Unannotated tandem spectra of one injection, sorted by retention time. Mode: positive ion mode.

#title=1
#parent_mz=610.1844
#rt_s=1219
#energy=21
mz & Intensity \\
108.113 & 11 \\
125.064 & 12 \\
149.009 & 9 \\
149.045 & 11 \\
221.084 & 15 \\
299.063 & 14 \\
299.305 & 10 \\
355.070 & 100 \\
537.536 & 16 \\
610.185 & 94 \\
$$$$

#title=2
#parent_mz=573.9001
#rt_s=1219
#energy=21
mz & Intensity \\
69.032 & 87 \\
295.344 & 89 \\
333.666 & 85 \\
395.111 & 87 \\
397.404 & 100 \\
$$$$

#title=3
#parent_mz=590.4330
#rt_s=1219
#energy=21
mz & Intensity \\
64.978 & 18 \\
102.128 & 100 \\
288.781 & 12 \\
330.844 & 20 \\
590.430 & 23 \\
$$$$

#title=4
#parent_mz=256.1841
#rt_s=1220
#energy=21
mz & Intensity \\
125.107 & 1 \\
194.009 & 5 \\
256.184 & 100 \\
$$$$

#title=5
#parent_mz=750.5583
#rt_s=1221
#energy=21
mz & Intensity \\
88.112 & 100 \\
89.115 & 32 \\
301.845 & 20 \\
353.376 & 24 \\
681.904 & 21 \\
$$$$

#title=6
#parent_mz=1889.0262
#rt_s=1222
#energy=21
mz & Intensity \\
202.498 & 88 \\
232.466 & 80 \\
303.673 & 100 \\
465.253 & 92 \\
736.028 & 92 \\
$$$$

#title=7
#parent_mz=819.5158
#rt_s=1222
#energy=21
mz & Intensity \\
99.003 & 72 \\
130.856 & 74 \\
156.174 & 100 \\
169.817 & 72 \\
190.903 & 67 \\
226.113 & 66 \\
256.822 & 68 \\
556.755 & 71 \\
$$$$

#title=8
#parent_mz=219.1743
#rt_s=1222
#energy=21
mz & Intensity \\
55.910 & 2 \\
102.131 & 2 \\
149.053 & 2 \\
167.907 & 2 \\
175.798 & 2 \\
177.091 & 3 \\
219.174 & 100 \\
$$$$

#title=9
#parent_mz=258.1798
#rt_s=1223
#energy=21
mz & Intensity \\
65.900 & 3 \\
82.894 & 4 \\
105.860 & 3 \\
123.100 & 3 \\
180.982 & 3 \\
196.004 & 5 \\
236.148 & 3 \\
258.179 & 100 \\
$$$$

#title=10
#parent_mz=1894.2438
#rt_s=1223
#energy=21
mz & Intensity \\
184.510 & 83 \\
292.494 & 86 \\
375.896 & 97 \\
401.220 & 98 \\
430.579 & 84 \\
508.502 & 90 \\
611.346 & 89 \\
858.945 & 100 \\
1079.145 & 96 \\
1099.779 & 98 \\
1774.311 & 99 \\
$$$$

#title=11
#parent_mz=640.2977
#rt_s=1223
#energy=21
mz & Intensity \\
102.128 & 100 \\
103.131 & 19 \\
106.039 & 14 \\
131.981 & 16 \\
280.079 & 18 \\
355.168 & 15 \\
$$$$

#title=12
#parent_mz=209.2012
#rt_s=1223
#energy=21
mz & Intensity \\
149.023 & 4 \\
167.034 & 1 \\
209.201 & 100 \\
$$$$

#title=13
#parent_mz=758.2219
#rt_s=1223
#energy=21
mz & Intensity \\
81.027 & 3 \\
144.093 & 3 \\
149.045 & 5 \\
167.056 & 4 \\
221.084 & 6 \\
225.043 & 7 \\
234.292 & 3 \\
239.095 & 8 \\
281.051 & 19 \\
285.010 & 4 \\
299.062 & 35 \\
328.118 & 3 \\
341.019 & 8 \\
344.976 & 4 \\
355.071 & 10 \\
359.029 & 14 \\
415.037 & 12 \\
429.090 & 12 \\
503.108 & 16 \\
507.491 & 3 \\
668.919 & 3 \\
758.222 & 100 \\
$$$$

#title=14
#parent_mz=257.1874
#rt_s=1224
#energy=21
mz & Intensity \\
86.021 & 1 \\
195.012 & 1 \\
257.188 & 100 \\
$$$$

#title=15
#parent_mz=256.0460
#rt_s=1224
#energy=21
mz & Intensity \\
194.009 & 59 \\
256.046 & 100 \\
$$$$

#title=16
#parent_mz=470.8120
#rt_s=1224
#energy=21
mz & Intensity \\
88.112 & 74 \\
163.891 & 75 \\
363.792 & 100 \\
403.321 & 78 \\
$$$$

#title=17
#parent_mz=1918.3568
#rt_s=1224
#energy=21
mz & Intensity \\
194.595 & 100 \\
227.302 & 84 \\
233.082 & 83 \\
297.499 & 91 \\
298.028 & 80 \\
643.712 & 76 \\
693.553 & 89 \\
752.121 & 86 \\
1091.719 & 90 \\
1094.821 & 88 \\
$$$$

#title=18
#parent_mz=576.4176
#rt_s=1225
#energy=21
mz & Intensity \\
88.112 & 100 \\
102.128 & 54 \\
248.757 & 10 \\
576.419 & 58 \\
$$$$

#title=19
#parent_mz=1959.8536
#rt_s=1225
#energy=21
mz & Intensity \\
158.699 & 73 \\
175.450 & 91 \\
181.186 & 76 \\
344.719 & 72 \\
602.521 & 79 \\
635.680 & 78 \\
706.793 & 100 \\
711.620 & 77 \\
723.553 & 80 \\
844.515 & 89 \\
1689.712 & 99 \\
$$$$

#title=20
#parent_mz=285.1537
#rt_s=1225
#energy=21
mz & Intensity \\
64.050 & 7 \\
79.949 & 7 \\
85.042 & 6 \\
104.073 & 7 \\
110.959 & 7 \\
115.843 & 6 \\
116.966 & 21 \\
138.041 & 6 \\
145.193 & 6 \\
159.013 & 62 \\
199.044 & 9 \\
201.060 & 38 \\
241.091 & 16 \\
243.107 & 68 \\
256.942 & 6 \\
261.755 & 7 \\
282.197 & 6 \\
285.154 & 100 \\
$$$$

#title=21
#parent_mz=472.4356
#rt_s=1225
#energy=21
mz & Intensity \\
59.089 & 44 \\
102.128 & 95 \\
140.958 & 55 \\
174.038 & 45 \\
202.066 & 100 \\
216.965 & 56 \\
280.265 & 49 \\
311.879 & 60 \\
469.168 & 47 \\
$$$$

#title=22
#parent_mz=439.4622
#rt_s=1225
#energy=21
mz & Intensity \\
51.225 & 92 \\
55.385 & 91 \\
56.165 & 83 \\
64.804 & 100 \\
78.555 & 86 \\
84.528 & 83 \\
94.822 & 100 \\
97.529 & 77 \\
118.476 & 100 \\
148.592 & 85 \\
175.848 & 77 \\
382.396 & 83 \\
387.149 & 88 \\
$$$$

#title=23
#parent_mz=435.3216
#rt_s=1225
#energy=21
mz & Intensity \\
63.095 & 29 \\
130.153 & 27 \\
188.929 & 28 \\
256.793 & 26 \\
269.279 & 26 \\
435.325 & 100 \\
$$$$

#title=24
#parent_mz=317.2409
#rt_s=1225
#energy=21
mz & Intensity \\
53.971 & 8 \\
102.128 & 100 \\
143.052 & 9 \\
171.219 & 7 \\
291.777 & 8 \\
$$$$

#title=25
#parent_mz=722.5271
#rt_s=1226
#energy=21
mz & Intensity \\
180.081 & 2 \\
313.064 & 2 \\
347.205 & 2 \\
418.401 & 3 \\
446.828 & 3 \\
495.266 & 9 \\
529.046 & 3 \\
551.328 & 22 \\
607.390 & 31 \\
663.454 & 31 \\
722.527 & 100 \\
$$$$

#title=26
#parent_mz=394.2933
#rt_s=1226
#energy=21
mz & Intensity \\
82.914 & 50 \\
87.945 & 48 \\
139.978 & 48 \\
150.027 & 70 \\
151.028 & 68 \\
209.117 & 100 \\
211.052 & 44 \\
273.129 & 47 \\
281.167 & 49 \\
308.772 & 48 \\
363.157 & 52 \\
394.296 & 70 \\
$$$$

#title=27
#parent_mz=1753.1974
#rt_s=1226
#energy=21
mz & Intensity \\
157.469 & 23 \\
203.085 & 100 \\
203.471 & 21 \\
222.665 & 21 \\
270.410 & 20 \\
342.349 & 25 \\
415.740 & 20 \\
476.245 & 21 \\
493.387 & 25 \\
543.397 & 22 \\
708.639 & 23 \\
821.736 & 21 \\
830.069 & 23 \\
$$$$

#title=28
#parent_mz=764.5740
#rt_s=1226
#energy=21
mz & Intensity \\
102.128 & 100 \\
764.574 & 34 \\
$$$$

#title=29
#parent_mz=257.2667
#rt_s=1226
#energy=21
mz & Intensity \\
58.963 & 1 \\
65.949 & 1 \\
125.108 & 1 \\
175.033 & 1 \\
195.013 & 3 \\
196.006 & 2 \\
209.156 & 1 \\
257.267 & 100 \\
$$$$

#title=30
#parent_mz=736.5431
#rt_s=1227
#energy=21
mz & Intensity \\
93.049 & 3 \\
93.857 & 3 \\
149.119 & 3 \\
155.103 & 3 \\
193.127 & 3 \\
204.875 & 3 \\
237.054 & 3 \\
239.277 & 3 \\
337.314 & 3 \\
359.761 & 3 \\
373.306 & 3 \\
495.266 & 6 \\
551.328 & 14 \\
607.391 & 14 \\
663.454 & 15 \\
736.542 & 100 \\
$$$$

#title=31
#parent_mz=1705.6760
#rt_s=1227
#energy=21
mz & Intensity \\
171.881 & 88 \\
202.090 & 100 \\
252.458 & 93 \\
308.838 & 70 \\
349.589 & 74 \\
595.778 & 71 \\
623.090 & 76 \\
975.834 & 75 \\
1570.632 & 92 \\
1615.460 & 96 \\
$$$$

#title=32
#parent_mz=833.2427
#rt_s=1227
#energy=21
mz & Intensity \\
141.183 & 27 \\
172.088 & 29 \\
172.170 & 100 \\
211.074 & 25 \\
227.247 & 25 \\
242.914 & 24 \\
261.314 & 31 \\
299.062 & 35 \\
345.949 & 24 \\
355.070 & 77 \\
356.071 & 51 \\
357.067 & 65 \\
$$$$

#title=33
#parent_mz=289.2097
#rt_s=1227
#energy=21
mz & Intensity \\
70.073 & 9 \\
88.112 & 100 \\
92.925 & 8 \\
96.899 & 8 \\
250.182 & 9 \\
284.256 & 10 \\
$$$$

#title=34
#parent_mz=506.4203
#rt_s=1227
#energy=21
mz & Intensity \\
116.107 & 93 \\
219.137 & 91 \\
256.314 & 93 \\
263.174 & 92 \\
359.160 & 90 \\
392.073 & 100 \\
481.815 & 88 \\
$$$$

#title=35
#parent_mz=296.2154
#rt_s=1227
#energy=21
mz & Intensity \\
90.977 & 2 \\
125.107 & 21 \\
207.186 & 46 \\
296.215 & 100 \\
$$$$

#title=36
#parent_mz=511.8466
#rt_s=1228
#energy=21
mz & Intensity \\
89.060 & 45 \\
198.075 & 42 \\
220.103 & 45 \\
224.883 & 37 \\
312.042 & 35 \\
327.201 & 100 \\
$$$$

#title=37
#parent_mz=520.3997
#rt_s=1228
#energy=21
mz & Intensity \\
102.128 & 85 \\
184.064 & 64 \\
215.007 & 67 \\
328.850 & 100 \\
366.726 & 59 \\
390.948 & 53 \\
516.974 & 64 \\
$$$$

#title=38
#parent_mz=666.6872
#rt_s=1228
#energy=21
mz & Intensity \\
102.128 & 100 \\
108.098 & 5 \\
121.079 & 6 \\
150.930 & 5 \\
185.814 & 5 \\
265.970 & 5 \\
310.116 & 5 \\
355.375 & 6 \\
565.565 & 18 \\
629.378 & 6 \\
666.686 & 22 \\
$$$$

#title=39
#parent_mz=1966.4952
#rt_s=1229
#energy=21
mz & Intensity \\
185.350 & 80 \\
371.417 & 87 \\
1012.191 & 86 \\
1466.243 & 100 \\
$$$$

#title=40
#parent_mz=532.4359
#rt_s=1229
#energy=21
mz & Intensity \\
58.075 & 31 \\
84.093 & 30 \\
87.072 & 30 \\
142.123 & 100 \\
178.896 & 33 \\
368.399 & 31 \\
$$$$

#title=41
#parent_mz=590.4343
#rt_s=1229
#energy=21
mz & Intensity \\
64.977 & 18 \\
82.913 & 12 \\
102.128 & 100 \\
366.311 & 14 \\
422.701 & 15 \\
590.433 & 23 \\
$$$$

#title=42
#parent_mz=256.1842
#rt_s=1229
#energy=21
mz & Intensity \\
125.107 & 1 \\
194.009 & 4 \\
256.184 & 100 \\
$$$$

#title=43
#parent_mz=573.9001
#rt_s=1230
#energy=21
mz & Intensity \\
62.687 & 100 \\
65.330 & 75 \\
68.297 & 68 \\
94.790 & 85 \\
207.671 & 83 \\
213.544 & 78 \\
225.349 & 82 \\
242.776 & 82 \\
393.447 & 78 \\
466.635 & 72 \\
$$$$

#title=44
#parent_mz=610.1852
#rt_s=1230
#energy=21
mz & Intensity \\
73.047 & 15 \\
74.097 & 23 \\
106.002 & 11 \\
107.962 & 12 \\
121.847 & 12 \\
218.238 & 13 \\
221.085 & 20 \\
239.094 & 11 \\
344.841 & 14 \\
355.069 & 90 \\
388.790 & 11 \\
537.536 & 41 \\
610.184 & 100 \\
$$$$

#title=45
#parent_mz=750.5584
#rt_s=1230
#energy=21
mz & Intensity \\
88.112 & 100 \\
750.558 & 55 \\
$$$$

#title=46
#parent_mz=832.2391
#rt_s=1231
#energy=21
mz & Intensity \\
87.979 & 6 \\
102.128 & 7 \\
158.965 & 6 \\
170.191 & 7 \\
221.085 & 8 \\
239.096 & 11 \\
281.052 & 8 \\
299.062 & 12 \\
355.070 & 59 \\
356.071 & 9 \\
359.030 & 7 \\
368.156 & 5 \\
434.247 & 7 \\
590.072 & 7 \\
735.319 & 5 \\
796.591 & 6 \\
832.238 & 100 \\
$$$$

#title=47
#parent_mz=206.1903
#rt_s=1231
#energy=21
mz & Intensity \\
122.083 & 4 \\
125.107 & 14 \\
190.045 & 4 \\
194.823 & 4 \\
202.761 & 5 \\
206.190 & 100 \\
$$$$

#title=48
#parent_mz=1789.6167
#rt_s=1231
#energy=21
mz & Intensity \\
169.020 & 88 \\
294.128 & 75 \\
361.839 & 83 \\
405.855 & 87 \\
497.576 & 77 \\
592.393 & 84 \\
602.220 & 86 \\
1722.212 & 100 \\
1769.564 & 82 \\
$$$$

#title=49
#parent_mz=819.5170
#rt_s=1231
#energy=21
mz & Intensity \\
102.128 & 87 \\
122.910 & 100 \\
146.900 & 80 \\
169.993 & 85 \\
175.143 & 82 \\
237.852 & 87 \\
310.112 & 83 \\
$$$$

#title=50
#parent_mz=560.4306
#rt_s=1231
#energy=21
mz & Intensity \\
149.127 & 34 \\
150.107 & 37 \\
158.964 & 47 \\
159.128 & 39 \\
170.154 & 100 \\
179.042 & 32 \\
189.874 & 31 \\
191.939 & 35 \\
425.359 & 34 \\
$$$$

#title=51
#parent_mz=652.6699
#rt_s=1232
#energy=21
mz & Intensity \\
88.112 & 100 \\
154.885 & 6 \\
426.490 & 6 \\
433.914 & 7 \\
472.801 & 6 \\
506.934 & 6 \\
523.408 & 5 \\
535.277 & 7 \\
540.826 & 6 \\
565.568 & 14 \\
593.601 & 7 \\
652.674 & 31 \\
$$$$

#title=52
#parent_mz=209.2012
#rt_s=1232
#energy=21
mz & Intensity \\
149.023 & 4 \\
167.034 & 1 \\
209.201 & 100 \\
$$$$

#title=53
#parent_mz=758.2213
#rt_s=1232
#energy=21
mz & Intensity \\
88.887 & 3 \\
149.045 & 7 \\
158.965 & 5 \\
221.085 & 6 \\
221.907 & 3 \\
225.043 & 8 \\
239.095 & 8 \\
272.095 & 3 \\
281.051 & 13 \\
286.955 & 3 \\
299.062 & 28 \\
341.019 & 9 \\
344.976 & 4 \\
355.070 & 11 \\
359.029 & 15 \\
388.248 & 3 \\
396.858 & 3 \\
415.035 & 15 \\
425.820 & 3 \\
429.088 & 12 \\
503.107 & 8 \\
758.222 & 100 \\
$$$$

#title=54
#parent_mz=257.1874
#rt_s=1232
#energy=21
mz & Intensity \\
91.023 & 1 \\
117.059 & 1 \\
139.990 & 1 \\
155.104 & 1 \\
195.013 & 3 \\
257.188 & 100 \\
$$$$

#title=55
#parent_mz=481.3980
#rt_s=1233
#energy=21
mz & Intensity \\
219.178 & 4 \\
318.331 & 4 \\
318.792 & 14 \\
362.795 & 4 \\
363.790 & 100 \\
381.801 & 37 \\
422.840 & 62 \\
423.847 & 7 \\
440.851 & 6 \\
$$$$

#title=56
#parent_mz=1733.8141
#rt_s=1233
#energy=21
mz & Intensity \\
151.829 & 66 \\
179.923 & 62 \\
186.085 & 68 \\
202.090 & 100 \\
202.347 & 78 \\
223.053 & 72 \\
362.119 & 76 \\
386.623 & 67 \\
854.221 & 82 \\
1167.191 & 72 \\
1380.928 & 76 \\
1679.731 & 77 \\
$$$$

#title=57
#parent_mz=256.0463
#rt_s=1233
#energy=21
mz & Intensity \\
125.107 & 13 \\
194.009 & 69 \\
256.046 & 100 \\
$$$$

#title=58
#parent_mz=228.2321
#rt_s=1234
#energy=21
mz & Intensity \\
168.175 & 9 \\
228.232 & 100 \\
$$$$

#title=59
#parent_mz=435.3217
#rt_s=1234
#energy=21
mz & Intensity \\
61.912 & 22 \\
68.887 & 22 \\
150.055 & 23 \\
211.940 & 21 \\
225.017 & 21 \\
375.442 & 22 \\
403.060 & 22 \\
435.325 & 100 \\
$$$$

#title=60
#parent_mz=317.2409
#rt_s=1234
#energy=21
mz & Intensity \\
55.970 & 6 \\
69.905 & 6 \\
75.988 & 7 \\
91.984 & 7 \\
102.128 & 100 \\
202.090 & 12 \\
$$$$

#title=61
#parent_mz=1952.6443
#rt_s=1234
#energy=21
mz & Intensity \\
159.076 & 84 \\
187.652 & 78 \\
190.294 & 77 \\
440.296 & 83 \\
446.443 & 83 \\
1459.322 & 92 \\
1851.937 & 100 \\
$$$$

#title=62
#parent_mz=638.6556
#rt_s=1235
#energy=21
mz & Intensity \\
88.919 & 13 \\
102.128 & 100 \\
103.131 & 20 \\
121.959 & 14 \\
149.019 & 12 \\
206.879 & 16 \\
404.928 & 14 \\
419.658 & 14 \\
538.539 & 22 \\
566.572 & 16 \\
597.491 & 15 \\
$$$$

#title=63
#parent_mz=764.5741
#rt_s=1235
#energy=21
mz & Intensity \\
102.128 & 100 \\
764.574 & 36 \\
$$$$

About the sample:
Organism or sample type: Homo sapiens; human cytomegalovirus
MS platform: Thermo Orbitrap Exploris 240
Preparation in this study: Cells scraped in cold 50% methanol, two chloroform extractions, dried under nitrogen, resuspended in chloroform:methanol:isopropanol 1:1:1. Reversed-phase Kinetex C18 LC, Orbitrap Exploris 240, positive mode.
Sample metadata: material: cultured primary fibroblast cells; treatment: HCMV infection with vehicle (water); method: positive mode, reversed phase C18; strain: primary human foreskin fibroblasts (HFF); time: 72 hours post infection
Study: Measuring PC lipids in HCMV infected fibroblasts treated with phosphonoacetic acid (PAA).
